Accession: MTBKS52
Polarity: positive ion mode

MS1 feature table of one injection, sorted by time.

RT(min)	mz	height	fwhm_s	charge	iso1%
0.04	131.967	9.1e0	2	-	-
0.05	111.970	9.5e0	7	-	-
0.05	139.021	3.0e0	3	-	-
0.06	100.511	9.1e0	4	-	-
0.08	186.961	3.8e1	13	-	-
0.08	142.965	1.5e1	6	-	-
0.08	111.018	9.1e0	4	-	-
0.09	163.948	9.1e0	3	-	-
0.10	137.973	6.1e0	4	-	-
0.11	143.001	2.0e0	4	-	-
0.13	182.969	1.3e1	4	-	-
0.13	131.934	3.0e0	4	-	-
0.14	408.786	4.1e0	6	-	-
0.15	115.968	7.1e0	5	-	-
0.15	118.939	4.1e0	3	-	-
0.16	145.930	2.3e1	5	-	-
0.16	241.880	1.1e1	5	-	-
0.17	193.925	3.0e0	4	-	-
0.18	111.023	8.1e0	3	-	-
0.18	151.949	6.1e0	3	-	-
0.18	147.958	3.0e0	3	-	-
0.20	111.020	7.1e0	4	-	-
0.21	158.005	1.4e1	7	-	-
0.21	129.953	4.1e0	3	-	-
0.22	139.964	1.3e1	5	-	-
0.25	117.935	1.7e1	8	-	-
0.25	140.959	7.1e0	8	-	-
0.26	139.960	1.3e1	6	-	-
0.26	118.935	5.1e0	3	-	-
0.26	149.969	3.0e0	6	-	-
0.27	141.000	5.1e0	7	-	-
0.28	143.957	2.7e1	4	-	-
0.29	100.931	5.1e0	5	-	-
0.30	145.935	3.4e1	8	-	-
0.30	195.915	8.1e0	5	-	-
0.32	142.960	1.4e1	3	-	-
0.32	471.796	4.1e0	4	-	-
0.33	106.996	3.0e0	4	-	-
0.34	258.889	1.6e1	11	-	-
0.35	156.964	1.2e1	2	-	-
0.35	512.808	6.1e0	3	-	-
0.36	106.991	3.0e0	4	-	-
0.36	171.143	3.0e0	6	-	-
0.39	143.962	2.8e1	24	-	-
0.39	114.972	9.1e0	4	-	-
0.39	297.080	6.1e0	5	-	-
0.39	101.964	4.1e0	7	-	-
0.40	100.935	4.1e0	5	-	-
0.41	142.956	1.2e1	4	-	-
0.41	139.024	4.1e0	3	-	-
0.41	171.143	3.0e0	6	-	-
0.42	179.079	3.0e0	6	-	-
0.42	106.992	3.0e0	4	-	-
0.42	161.959	2.0e0	5	-	-
0.43	156.969	1.3e1	5	-	-
0.44	139.965	1.1e1	4	-	-
0.44	146.941	7.1e0	7	-	-
0.44	100.508	5.1e0	5	-	-
0.45	135.946	1.4e1	4	-	-
0.45	241.879	1.1e1	6	-	-
0.45	107.950	8.1e0	6	-	-
0.45	160.954	4.1e0	5	-	-
0.46	102.011	5.1e0	4	-	-
0.46	158.009	1.5e1	2	-	-
0.48	118.947	1.0e1	4	-	-
0.49	186.959	3.7e1	9	-	-
0.49	112.958	1.1e1	5	-	-
0.49	241.885	1.0e1	4	-	-
0.51	242.888	5.1e0	4	-	-
0.51	106.989	3.0e0	3	-	-
0.52	258.891	1.0e1	3	-	-
0.52	187.970	4.1e0	4	-	-
0.52	135.945	1.0e1	3	-	-
0.52	111.976	5.1e0	5	-	-
0.53	130.005	5.1e0	12	-	-
0.53	138.987	4.1e0	5	-	-
0.54	275.882	3.0e0	4	-	-
0.55	142.967	1.8e1	7	-	-
0.56	140.993	7.1e0	5	-	-
0.56	223.087	3.0e0	4	-	-
0.57	112.963	8.1e0	9	-	-
0.57	195.910	7.1e0	6	-	-
0.57	297.089	6.1e0	7	-	-
0.57	163.110	4.3e0	3	-	-
0.60	182.966	7.1e0	5	-	-
0.61	453.805	6.1e0	3	-	-
0.62	163.947	1.0e1	7	-	-
0.62	111.029	5.1e0	5	-	-
0.63	186.959	3.0e1	4	-	-
0.63	158.009	8.1e0	5	-	-
0.63	140.992	7.8e0	3	-	-
0.64	130.969	3.6e1	8	-	-
0.66	142.962	2.1e1	3	-	-
0.67	146.928	5.4e0	3	-	-
0.69	152.041	2.2e1	4	-	-
0.69	483.850	1.6e1	4	-	-
0.70	644.822	3.7e1	3	-	-
0.70	482.854	1.7e1	4	-	-
0.70	203.918	1.6e1	4	-	-
0.70	105.006	1.6e1	3	-	-
0.70	101.022	1.0e1	3	-	-
0.71	123.043	2.8e1	4	-	-
0.71	153.036	2.1e1	3	-	-
0.72	149.959	3.1e1	3	-	-
0.72	233.917	2.2e1	3	-	-
0.72	675.790	2.0e1	3	-	-
0.73	286.896	2.7e1	4	-	-
0.73	222.906	1.6e1	2	-	-
0.73	474.828	1.5e1	2	-	-
0.74	265.934	2.3e1	4	-	-
0.79	1436.330	3.6e1	3	-	-
0.85	120.067	3.7e1	3	-	-
0.88	204.874	1.1e1	3	-	-
0.89	249.039	3.9e1	3	-	-
0.89	116.044	3.3e1	2	-	-
0.94	1567.998	2.2e1	2	-	-
0.95	696.217	3.7e1	3	-	-
0.95	219.092	3.0e1	5	-	-
0.95	1396.941	2.8e1	2	-	-
0.95	133.059	2.2e1	5	-	-
0.96	542.132	3.9e1	5	-	-
0.96	475.176	3.0e1	3	-	-
0.96	382.630	2.8e1	4	-	-
0.96	1751.018	2.2e1	3	-	-
0.96	713.692	1.9e1	3	-	-
0.97	414.041	3.6e1	4	-	-
0.97	157.014	1.5e1	4	-	-
0.98	777.121	3.5e1	4	-	-
0.99	553.063	1.8e1	5	-	-
0.99	455.110	1.6e1	3	-	-
1.01	322.974	2.6e1	5	-	-
1.01	133.064	1.5e1	3	-	-
1.01	229.983	1.4e1	3	-	-
1.02	205.955	2.0e1	4	-	-
1.04	349.982	1.1e1	5	-	-
1.05	532.070	1.1e1	4	-	-
1.06	141.962	2.0e1	5	-	-
1.06	159.952	1.1e1	4	-	-
1.06	440.013	1.0e1	6	-	-
1.06	535.074	9.1e0	4	-	-
1.06	104.069	8.7e0	3	-	-
1.07	495.018	3.0e1	5	-	-
1.07	230.988	1.7e1	6	-	-
1.07	293.000	1.0e1	5	-	-
1.08	361.989	2.0e1	5	-	-
1.08	530.069	1.5e1	6	-	-
1.08	105.109	5.8e0	6	-	-
1.09	277.029	3.5e1	6	-	-
1.09	187.972	9.1e0	5	-	-
1.09	161.084	6.1e0	4	-	-
1.10	188.952	6.1e0	3	-	-
1.11	118.087	3.5e1	7	-	-
1.11	139.040	1.5e1	4	-	-
1.11	133.060	1.4e1	8	-	-
1.12	205.955	2.9e1	6	-	-
1.12	334.970	2.0e1	4	-	-
1.12	369.012	1.5e1	4	-	-
1.12	177.958	1.1e1	4	-	-
1.13	362.999	2.6e1	3	-	-
1.13	152.061	1.5e1	5	-	-
1.13	292.995	1.3e1	4	-	-
1.13	111.051	6.0e0	5	-	-
1.13	524.985	5.1e0	3	-	-
1.14	139.035	1.7e1	4	-	-
1.14	143.956	1.6e1	4	-	-
1.14	159.956	1.2e1	4	-	-
1.14	102.058	8.1e0	3	-	-
1.14	460.968	3.0e0	3	-	-
1.15	325.042	3.6e1	4	-	-
1.15	134.047	9.1e0	4	-	-
1.18	275.990	2.2e1	4	-	-
1.18	104.070	7.1e0	3	-	-
1.20	260.972	7.1e0	3	-	-
1.21	514.132	2.7e1	4	-	-
1.21	247.045	1.4e1	5	-	-
1.21	202.960	8.0e0	4	-	-
1.23	189.036	1.6e1	8	-	-
1.23	322.089	1.6e1	6	-	-
1.23	145.967	1.3e1	8	-	-
1.23	135.941	4.1e0	7	-	-
1.23	259.967	1.2e1	4	-	-
1.23	126.974	7.1e0	5	-	-
1.24	113.967	2.4e1	13	-	-
1.25	275.998	1.8e1	6	-	-
1.26	285.869	8.1e0	4	-	-
1.27	396.036	2.2e1	3	-	-
1.27	143.957	1.6e1	2	-	-
1.27	383.080	1.5e1	5	-	-
1.27	202.954	1.0e1	3	-	-
1.27	494.998	8.1e0	5	-	-
1.27	135.947	5.1e0	6	-	-
1.28	169.994	1.3e1	5	-	-
1.28	193.933	8.1e0	7	-	-
1.28	243.969	8.0e0	4	-	-
1.29	217.953	1.3e1	3	-	-
1.29	101.028	8.1e0	4	-	-
1.29	215.965	4.6e0	4	-	-
1.29	136.064	3.0e1	4	-	-
1.29	101.021	1.1e1	6	-	-
1.30	133.059	9.1e0	4	-	-
1.30	130.003	8.6e0	5	-	-
1.31	130.966	2.5e1	4	-	-
1.32	118.948	6.1e0	4	-	-
1.33	396.043	1.3e1	5	-	-
1.34	147.073	1.0e1	4	-	-
1.34	113.967	2.7e1	10	-	-
1.34	125.022	1.2e1	6	-	-
1.35	438.002	5.1e0	5	-	-
1.36	130.047	1.9e1	6	-	-
1.36	143.962	1.8e1	7	-	-
1.37	115.039	1.3e1	11	-	-
1.37	401.957	6.1e0	5	-	-
1.38	186.963	1.8e1	4	-	-
1.38	157.013	1.5e1	4	-	-
1.38	466.983	7.1e0	3	-	-
1.40	262.951	3.0e0	3	-	-
1.41	134.034	8.1e0	2	-	-
1.42	314.974	9.1e0	5	-	-
1.42	142.963	7.1e0	3	-	-
1.42	114.073	3.0e0	3	-	-
1.43	104.054	2.6e1	4	-	-
1.44	277.041	2.7e1	4	-	-
1.44	145.928	1.6e1	5	-	-
1.44	147.078	1.1e1	7	-	-
1.45	186.956	1.6e1	4	-	-
1.45	117.932	1.1e1	3	-	-
1.45	123.060	1.0e1	6	-	-
1.46	134.040	8.1e0	4	-	-
1.47	143.955	1.4e1	3	-	-
1.48	143.036	3.8e1	4	-	-
1.48	247.129	3.8e1	2	-	-
1.48	125.024	3.5e1	3	-	-
1.48	113.023	3.5e1	3	-	-
1.48	405.988	3.5e1	3	-	-
1.48	141.018	2.2e1	5	-	-
1.48	320.151	2.0e1	5	-	-
1.48	159.982	3.0e0	7	-	-
1.49	568.134	3.8e1	4	-	-
1.49	187.109	2.3e1	5	-	-
1.49	293.578	1.4e1	3	-	-
1.50	175.024	3.7e1	3	-	-
1.50	147.027	3.0e1	4	-	-
1.50	643.175	2.2e1	3	-	-
1.50	163.101	3.0e0	8	-	-
1.51	451.998	2.0e1	4	-	-
1.51	514.124	1.0e1	6	-	-
1.51	187.941	6.1e0	3	-	-
1.51	204.962	3.0e0	4	-	-
1.51	287.969	3.5e1	4	-	-
1.51	210.071	7.9e0	5	-	-
1.52	381.078	1.9e1	4	-	-
1.52	175.105	1.2e1	5	-	-
1.52	159.982	3.0e0	7	-	-
1.53	145.961	4.8e0	3	-	-
1.54	139.955	4.1e0	4	-	-
1.54	140.953	3.0e0	3	-	-
1.55	114.974	1.1e1	4	-	-
1.55	139.965	9.1e0	4	-	-
1.56	246.969	5.1e0	5	-	-
1.56	130.965	2.9e1	5	-	-
1.57	104.109	1.4e1	3	-	-
1.58	128.952	3.2e1	8	-	-
1.58	166.072	2.4e1	5	-	-
1.58	163.096	6.3e0	4	-	-
1.58	102.014	4.1e0	6	-	-
1.59	118.071	3.6e1	3	-	-
1.59	153.950	3.0e0	4	-	-
1.60	118.068	3.0e1	5	-	-
1.60	113.963	2.9e1	6	-	-
1.60	143.960	1.5e1	4	-	-
1.60	346.889	4.1e0	5	-	-
1.61	381.087	1.5e1	3	-	-
1.62	211.969	3.2e1	3	-	-
1.62	215.940	1.7e1	3	-	-
1.62	187.940	6.5e0	4	-	-
1.62	120.062	5.1e0	4	-	-
1.63	213.961	9.1e0	3	-	-
1.64	152.061	7.1e0	3	-	-
1.65	186.958	1.5e1	6	-	-
1.65	337.588	6.1e0	3	-	-
1.66	145.931	1.3e1	4	-	-
1.66	142.969	8.1e0	5	-	-
1.66	135.951	5.1e0	5	-	-
1.66	115.972	3.0e0	3	-	-
1.67	159.966	9.6e0	5	-	-
1.68	186.963	1.7e1	3	-	-
1.68	130.089	9.6e0	4	-	-
1.68	302.886	2.0e0	5	-	-
1.69	385.093	1.2e1	6	-	-
1.69	118.948	6.1e0	5	-	-
1.71	115.964	8.5e0	4	-	-
1.71	367.085	3.0e0	4	-	-
1.72	308.099	4.1e0	4	-	-
1.72	284.875	2.0e0	5	-	-
1.73	323.080	2.4e1	3	-	-
1.73	117.938	1.4e1	5	-	-
1.73	261.059	6.1e0	5	-	-
1.73	128.952	3.8e1	15	-	-
1.73	242.980	4.1e0	6	-	-
1.73	143.028	4.1e0	4	-	-
1.73	374.109	3.0e0	4	-	-
1.74	182.965	1.2e1	4	-	-
1.74	515.130	5.1e0	4	-	-
1.74	314.090	2.0e0	3	-	-
1.75	130.971	3.1e1	6	-	-
1.75	163.942	5.1e0	3	-	-
1.76	154.963	5.1e0	5	-	-
1.76	102.053	4.1e0	5	-	-
1.77	514.131	3.4e1	5	-	-
1.78	106.991	3.0e0	5	-	-
1.78	568.123	6.0e0	5	-	-
1.80	130.087	3.0e1	3	-	-
1.80	645.176	1.1e1	5	-	-
1.80	139.017	8.1e0	4	-	-
1.80	111.982	6.1e0	4	-	-
1.80	337.094	6.1e0	4	-	-
1.81	515.140	9.8e0	4	-	-
1.81	129.019	5.1e0	4	-	-
1.82	130.052	3.9e1	8	-	-
1.82	330.060	2.7e1	3	-	-
1.82	114.974	1.3e1	11	-	-
1.82	156.967	8.1e0	5	-	-
1.83	102.120	4.1e0	3	-	-
1.84	114.969	1.4e1	8	-	-
1.84	104.111	4.1e0	7	-	-
1.84	345.934	3.7e0	3	-	-
1.85	229.159	3.7e1	3	-	-
1.86	205.037	3.2e1	4	-	-
1.87	666.069	2.7e1	3	-	-
1.87	119.050	2.6e1	4	-	-
1.88	215.976	2.1e1	3	-	-
1.88	298.571	1.7e1	4	-	-
1.89	213.983	3.3e1	4	-	-
1.89	308.581	1.9e1	5	-	-
1.89	259.041	1.8e1	4	-	-
1.89	152.058	1.7e1	4	-	-
1.89	230.981	1.2e1	4	-	-
1.89	275.999	3.0e0	5	-	-
1.89	145.973	9.6e0	5	-	-
1.89	142.956	7.3e0	4	-	-
1.89	102.036	5.1e0	4	-	-
1.90	104.111	4.1e0	7	-	-
1.92	171.046	1.1e1	2	-	-
1.92	102.094	8.1e0	3	-	-
1.92	184.985	7.1e0	5	-	-
1.93	142.051	2.2e1	3	-	-
1.93	145.052	7.2e0	5	-	-
1.94	113.965	3.7e1	17	-	-
1.94	169.015	2.5e1	3	-	-
1.95	158.007	1.1e1	5	-	-
1.95	159.966	6.1e0	4	-	-
1.95	130.966	3.6e1	6	-	-
1.97	306.090	4.1e0	4	-	-
1.99	241.157	2.6e1	6	-	-
1.99	104.111	4.1e0	5	-	-
2.00	432.237	4.1e0	3	-	-
2.00	131.023	3.0e0	2	-	-
2.00	550.251	2.0e0	3	-	-
2.01	115.962	1.0e1	9	-	-
2.01	179.067	2.0e0	3	-	-
2.01	238.943	2.0e0	5	-	-
2.03	129.105	5.1e0	4	-	-
2.04	516.225	1.1e1	3	-	-
2.04	130.010	7.1e0	4	-	-
2.04	116.067	7.1e0	3	-	-
2.04	156.967	5.1e0	5	-	-
2.04	184.955	4.1e0	5	-	-
2.06	143.960	1.4e1	2	-	-
2.06	193.123	5.1e0	6	-	-
2.07	275.893	7.1e0	4	-	-
2.08	111.977	8.1e0	3	-	-
2.12	171.030	2.1e1	4	-	-
2.14	114.972	1.3e1	6	-	-
2.15	422.121	2.1e1	3	-	-
2.15	156.967	1.2e1	4	-	-
2.15	428.017	3.0e0	3	-	-
2.16	112.952	8.1e0	5	-	-
2.16	130.008	6.1e0	5	-	-
2.16	147.080	2.0e0	3	-	-
2.17	130.090	3.0e0	4	-	-
2.18	131.938	3.0e0	5	-	-
2.19	303.886	8.1e0	4	-	-
2.19	127.038	5.1e0	3	-	-
2.20	169.975	6.1e0	4	-	-
2.20	102.090	3.0e0	7	-	-
2.21	126.957	6.1e0	5	-	-
2.21	242.894	4.1e0	5	-	-
2.21	337.085	2.0e0	6	-	-
2.22	193.921	3.0e0	5	-	-
2.22	182.992	7.1e0	5	-	-
2.23	158.003	1.4e1	9	-	-
2.23	100.513	6.1e0	4	-	-
2.24	186.957	3.1e1	10	-	-
2.25	348.072	7.3e0	4	-	-
2.25	165.067	4.1e0	3	-	-
2.25	276.132	2.0e0	3	-	-
2.26	144.991	3.0e0	4	-	-
2.27	143.960	1.2e1	6	-	-
2.27	169.981	7.1e0	4	-	-
2.27	145.934	1.3e1	4	-	-
